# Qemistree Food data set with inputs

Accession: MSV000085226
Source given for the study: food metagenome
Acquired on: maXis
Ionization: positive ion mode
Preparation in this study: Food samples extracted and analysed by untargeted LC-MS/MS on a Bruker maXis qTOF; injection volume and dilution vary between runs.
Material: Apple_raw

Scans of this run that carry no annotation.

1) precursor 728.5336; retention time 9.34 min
over 40%:
601.5200, 602.5222
10 to 40%:
599.4993, 725.5026, 600.5033, 148.9966, 603.5309
up to 10%:
183.0404, 263.2362, 337.2759

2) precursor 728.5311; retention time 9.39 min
over 40%:
601.5192, 602.5193
10 to 40%:
599.5010, 603.5272, 148.9970, 600.5027, 263.2359
up to 10%:
725.5009, 183.0402, 339.2937

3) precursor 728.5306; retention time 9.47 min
over 40%:
601.5195
10 to 40%:
602.5212, 599.5011, 725.4973, 603.5291, 183.0406, 600.5076, 148.9988, 337.2751
up to 10%:
339.2931

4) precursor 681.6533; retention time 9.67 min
over 40%:
381.3849, 645.6308, 646.6329
10 to 40%:
382.3885, 364.3561, 365.1381, 647.6400, 337.1032
up to 10%:
663.6504, 552.5019

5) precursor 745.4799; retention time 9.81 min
over 40%:
601.5200, 148.9974, 745.4785, 602.5233
10 to 40%:
619.4714, 184.0723, 603.5303, 620.4747, 597.4888, 575.5036

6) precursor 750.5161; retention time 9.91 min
over 40%:
148.9971, 623.5012
10 to 40%:
750.5104, 747.4915, 624.5079, 601.5204, 184.0722, 621.4843, 709.3775, 575.5029

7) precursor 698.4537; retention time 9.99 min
over 40%:
575.5031
10 to 40%:
576.5065, 573.4877, 313.2736
up to 10%:
698.4508, 183.0415, 239.2364, 263.2373, 337.2734, 95.0859

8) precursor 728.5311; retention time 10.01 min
over 40%:
601.5183
10 to 40%:
602.5238, 599.4980, 600.5046, 603.5306, 725.5023, 148.9975, 183.0423
up to 10%:
263.2372, 339.2893

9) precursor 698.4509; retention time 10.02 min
over 40%:
575.5034
10 to 40%:
576.5071, 573.4911
up to 10%:
313.2744, 263.2370, 239.2364, 183.0412, 337.2737, 698.4497

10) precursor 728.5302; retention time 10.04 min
over 40%:
601.5187
10 to 40%:
599.4975, 602.5223, 603.5288, 148.9974, 725.5012, 600.5012
up to 10%:
263.2370, 337.2742, 339.2899

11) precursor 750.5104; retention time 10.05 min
over 40%:
148.9975, 623.4988
10 to 40%:
747.4849, 750.5124, 709.3815, 601.5189, 621.4829, 624.5060, 599.4990, 167.0080

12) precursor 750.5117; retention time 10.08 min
over 40%:
148.9975, 623.5023
10 to 40%:
750.5125, 747.4896, 601.5170, 709.3806, 621.4833, 624.5026
up to 10%:
575.5080, 467.2520

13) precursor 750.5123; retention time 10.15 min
over 40%:
148.9973, 623.5013
10 to 40%:
750.5129, 747.4899, 601.5217, 624.5071, 621.4775, 709.3817, 711.3771, 467.2539

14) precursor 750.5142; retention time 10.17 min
over 40%:
148.9971, 623.5006
10 to 40%:
747.4962, 750.5090, 601.5187, 624.5054, 621.4842, 709.3829
up to 10%:
576.5060, 748.4987

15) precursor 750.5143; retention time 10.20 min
over 40%:
148.9974, 623.5016
10 to 40%:
747.4911, 750.5162, 601.5188, 621.4837, 624.5054, 709.3796, 575.5064
up to 10%:
602.5235

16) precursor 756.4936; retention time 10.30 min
over 40%:
756.4940, 184.0730, 575.5048
10 to 40%:
576.5096, 631.5678, 337.1661, 573.4890
up to 10%:
632.5691, 339.1609, 629.5532

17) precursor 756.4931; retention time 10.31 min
over 40%:
756.4899, 184.0733, 575.5049
10 to 40%:
576.5087, 631.5670, 337.1672
up to 10%:
573.4932, 629.5444, 263.2369, 632.5687

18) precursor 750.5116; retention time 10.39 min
over 40%:
148.9964, 623.5022
10 to 40%:
750.5139, 601.5203, 747.4883, 624.5023, 621.4800, 622.4913
up to 10%:
467.2486, 167.0080

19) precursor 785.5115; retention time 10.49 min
over 40%:
785.5146, 184.0732
10 to 40%:
601.5217, 597.4893, 575.5067, 598.4896, 602.5249
up to 10%:
599.4950, 659.5977, 183.0404

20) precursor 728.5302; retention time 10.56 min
over 40%:
601.5193, 602.5234
10 to 40%:
599.5002, 148.9972, 603.5314, 725.5001, 339.2899, 600.5042
up to 10%:
337.2720, 183.0423

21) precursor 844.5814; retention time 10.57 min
over 40%:
844.5818
up to 10%:
270.9013, 598.4863, 563.3705, 575.5074, 617.5125, 597.4893, 117.0892, 524.2191, 601.5272

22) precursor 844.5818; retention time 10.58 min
over 40%:
844.5790
up to 10%:
657.5856, 270.9044, 575.5106, 617.5152, 124.0877, 597.4803, 447.2922, 563.3744, 598.4990

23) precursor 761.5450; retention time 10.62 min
over 40%:
575.5042
10 to 40%:
576.5074, 184.0739
up to 10%:
577.5065, 313.2742, 573.4877, 574.4904, 263.2393

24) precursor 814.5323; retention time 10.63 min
over 40%:
814.5354
up to 10%:
575.5051, 200.1227, 87.0448, 576.5054, 687.6322, 591.3664, 791.5272, 533.3330, 812.0584

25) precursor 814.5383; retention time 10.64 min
over 40%:
814.5355
up to 10%:
575.4976, 475.2836, 533.3266, 791.5382, 687.6233, 631.5648, 601.5179, 649.4151, 591.3624

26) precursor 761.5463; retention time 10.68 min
over 40%:
575.5033
10 to 40%:
576.5066, 577.5093
up to 10%:
573.4858, 184.0724, 183.0432, 339.1635, 239.2393, 313.2767

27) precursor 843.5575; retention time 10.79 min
over 40%:
843.5542
up to 10%:
417.2484, 707.4578, 575.5043, 591.3750, 649.4139, 533.3333, 200.1201, 601.5193, 157.1217

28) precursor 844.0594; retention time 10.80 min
over 40%:
844.0559
up to 10%:
591.3691, 87.0454, 820.5557, 475.2919, 575.5014, 533.3281, 649.4140, 417.2460, 765.4941

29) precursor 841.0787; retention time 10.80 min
over 40%:
575.5018, 475.2816, 533.3294, 820.5469, 87.0448, 417.2463, 650.4156, 765.4933, 649.4072, 591.3718

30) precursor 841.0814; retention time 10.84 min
over 40%:
575.5047, 707.4568, 576.5162, 533.3290, 475.2871, 591.3746, 417.2445, 87.0455, 200.1200, 157.1204

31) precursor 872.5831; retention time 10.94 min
over 40%:
872.5764
up to 10%:
593.2747, 649.4116, 591.3707, 87.0433, 533.3270, 417.2432, 200.1246, 157.1220, 870.0988

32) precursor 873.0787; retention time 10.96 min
over 40%:
873.0785
up to 10%:
871.5684, 417.2457, 591.3748, 707.4520, 475.2837, 87.0453, 533.3312, 765.4978, 593.2758

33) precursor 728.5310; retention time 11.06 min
over 40%:
601.5197
10 to 40%:
602.5225, 599.5004, 725.4976, 148.9978, 603.5279, 600.5090
up to 10%:
339.2888, 337.2748, 183.0416

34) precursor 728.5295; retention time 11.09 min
over 40%:
601.5192
10 to 40%:
602.5234, 599.4997, 725.4978, 148.9977, 603.5286
up to 10%:
183.0419, 600.5059, 337.2713, 265.2531

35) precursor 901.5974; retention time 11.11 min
over 40%:
901.5971
up to 10%:
87.0449, 533.3308, 649.4128, 707.4601, 200.1210, 765.4971, 417.2466, 899.6096, 591.3766

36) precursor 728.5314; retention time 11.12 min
over 40%:
601.5188
10 to 40%:
602.5225, 599.4975, 148.9972, 725.5015, 600.5037
up to 10%:
577.5114, 603.5272, 339.2896, 183.0409

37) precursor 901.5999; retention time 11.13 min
over 40%:
901.5972
up to 10%:
899.1222, 475.2929, 157.1238, 765.5051, 899.6144, 417.2393, 649.4139, 591.3605, 533.3279

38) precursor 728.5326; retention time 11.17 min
over 40%:
601.5183
10 to 40%:
602.5214, 599.4994, 148.9971, 725.5012, 183.0420, 600.5037, 603.5301
up to 10%:
337.2752, 339.2899

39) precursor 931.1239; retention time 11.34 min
over 40%:
931.1207
up to 10%:
475.2946, 649.4127, 707.4557, 765.4924, 928.6390, 87.0436, 591.3760, 200.1188, 417.2501

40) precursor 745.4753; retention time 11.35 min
over 40%:
745.4780, 148.9971, 601.5165
10 to 40%:
623.5027, 575.5071, 621.4850, 467.2508, 599.4974, 602.5231, 576.5071

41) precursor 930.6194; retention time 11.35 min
over 40%:
930.6186
up to 10%:
649.4036, 475.2890, 881.5911, 533.3268, 928.6371, 591.3784, 765.5074, 417.2475, 157.1211

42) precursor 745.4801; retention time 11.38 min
over 40%:
148.9971, 745.4766, 621.4860, 601.5211
10 to 40%:
623.5002, 599.5022, 575.5002, 622.4916, 467.2537, 602.5233

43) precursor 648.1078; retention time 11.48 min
over 40%:
648.1050, 337.1060
up to 10%:
505.3483, 621.4216, 632.0842, 632.4224, 504.3223, 563.3753

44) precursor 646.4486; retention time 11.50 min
over 40%:
337.1017
10 to 40%:
467.3097, 389.2503, 632.0863, 322.2179

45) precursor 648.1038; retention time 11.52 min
over 40%:
648.1025, 337.1043
up to 10%:
338.1025, 632.4229, 438.2838, 438.7940, 505.3371, 481.8116, 175.1331

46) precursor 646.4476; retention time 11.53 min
over 40%:
337.1076, 632.4189
10 to 40%:
447.2986, 380.2414, 417.2420, 621.4138

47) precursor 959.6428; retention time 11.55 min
over 40%:
959.6386
up to 10%:
707.4552, 957.1628, 475.2897, 533.3329, 87.0453, 649.4104, 957.6540, 175.1319, 99.0842

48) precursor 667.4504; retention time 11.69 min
over 40%:
667.4461
up to 10%:
651.4371, 652.1027, 447.2933

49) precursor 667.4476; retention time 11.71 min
over 40%:
667.4457
up to 10%:
533.3279, 481.2997, 651.4268, 665.5568, 651.7783, 475.2873

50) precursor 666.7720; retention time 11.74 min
over 40%:
666.7701
up to 10%:
539.8436, 417.2435, 467.3056, 651.4288, 452.2930, 651.7675, 389.2507

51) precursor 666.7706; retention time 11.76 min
over 40%:
666.7693
up to 10%:
452.2904, 475.2815, 481.3148, 651.4417, 651.7654, 438.2895, 380.2487, 652.4391, 510.3409

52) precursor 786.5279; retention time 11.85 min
over 40%:
124.0865, 125.0828
10 to 40%:
607.3936, 663.4502, 551.3314, 123.0896, 601.5220, 599.5026
up to 10%:
664.4528, 600.5076

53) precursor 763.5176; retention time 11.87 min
over 40%:
101.0707
10 to 40%:
575.5006, 576.5113
up to 10%:
637.4264, 102.0762, 639.4276, 761.4616, 428.2627, 607.3961

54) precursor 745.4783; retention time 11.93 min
over 40%:
148.9971, 745.4780, 621.4858, 743.4593
10 to 40%:
599.5057, 623.5007, 601.5215, 467.2534, 622.4896, 600.5089

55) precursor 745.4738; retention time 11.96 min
over 40%:
148.9973, 745.4767, 621.4854, 743.4604
10 to 40%:
599.5057, 623.5016, 601.5198, 622.4872, 467.2547, 600.5090

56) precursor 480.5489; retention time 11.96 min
over 40%:
480.5493

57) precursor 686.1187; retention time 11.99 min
over 40%:
686.1179
up to 10%:
671.4544, 671.1125, 423.2688, 481.3027, 510.8317, 533.3298, 684.4607, 683.4505, 670.7781

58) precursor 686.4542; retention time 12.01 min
over 40%:
686.4514
up to 10%:
481.3025, 671.1131, 423.2597, 394.2420, 671.4469, 87.0421, 447.2872, 670.7820, 365.2164

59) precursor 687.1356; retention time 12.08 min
over 40%:
687.1359
up to 10%:
685.4360, 447.2977, 533.3264, 467.3010, 671.4525, 438.2889

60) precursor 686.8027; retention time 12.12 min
over 40%:
686.7992
up to 10%:
438.2927, 389.2506

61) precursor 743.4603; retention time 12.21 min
over 40%:
743.4629, 599.5035, 148.9981, 621.4852
10 to 40%:
467.2568, 601.5167, 622.4874, 301.2144, 489.2332, 465.2344

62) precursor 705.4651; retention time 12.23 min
over 40%:
705.4641
10 to 40%:
576.5072, 365.1331
up to 10%:
475.2968, 394.2463, 649.4083, 575.4991, 577.5128, 423.2649

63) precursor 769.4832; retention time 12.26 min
over 40%:
769.4769
10 to 40%:
325.2133
up to 10%:
489.2325, 467.2505, 465.2410, 767.4580, 487.2185, 599.5073, 490.2417, 329.2411

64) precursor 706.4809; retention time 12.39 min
over 40%:
706.4816
up to 10%:
365.1388, 577.5062, 496.3349, 438.2953

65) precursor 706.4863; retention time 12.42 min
over 40%:
706.4828
up to 10%:
365.1378, 577.5156, 679.4584

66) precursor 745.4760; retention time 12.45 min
over 40%:
745.4753, 148.9968, 743.4599, 621.4840
10 to 40%:
623.4984, 599.5042, 601.5183, 622.4904, 465.2374, 301.2123

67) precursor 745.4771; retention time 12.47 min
over 40%:
745.4752, 148.9972, 743.4606, 621.4856
10 to 40%:
623.5016, 599.5030, 601.5168, 465.2392, 467.2554, 622.4947

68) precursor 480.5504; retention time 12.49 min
over 40%:
480.5490
up to 10%:
464.5145

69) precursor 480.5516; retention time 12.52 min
over 40%:
480.5493
up to 10%:
478.2918, 254.2810

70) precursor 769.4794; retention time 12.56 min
over 40%:
769.4772
10 to 40%:
465.2384
up to 10%:
323.1976, 487.2182, 170.9806, 467.2582, 489.2314, 325.2137, 327.2274, 491.2465

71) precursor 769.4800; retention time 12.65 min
over 40%:
769.4752
10 to 40%:
465.2334
up to 10%:
325.2103, 767.4700, 329.2435, 489.2306, 323.1949, 487.2217, 170.9772, 467.2549

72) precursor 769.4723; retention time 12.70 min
over 40%:
769.4752
10 to 40%:
465.2392
up to 10%:
489.2420, 767.4641, 325.2109, 170.9790, 493.2570, 327.2204, 195.0009, 487.2119

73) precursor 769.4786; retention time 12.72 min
over 40%:
769.4720
10 to 40%:
325.2112
up to 10%:
767.4608, 323.1956, 489.2326, 491.2458, 466.2437, 467.2568, 327.2259

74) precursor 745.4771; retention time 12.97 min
over 40%:
745.4762, 148.9981, 743.4614, 621.4847
10 to 40%:
601.5176, 623.5031, 599.5042, 465.2387, 622.4908, 467.2569

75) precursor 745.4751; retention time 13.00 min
over 40%:
745.4745, 148.9969, 743.4600
10 to 40%:
621.4844, 623.5004, 599.5056, 465.2321, 601.5206
up to 10%:
467.2528, 624.5023

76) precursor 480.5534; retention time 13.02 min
over 40%:
480.5492

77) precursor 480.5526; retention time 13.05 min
over 40%:
480.5500
up to 10%:
479.2117
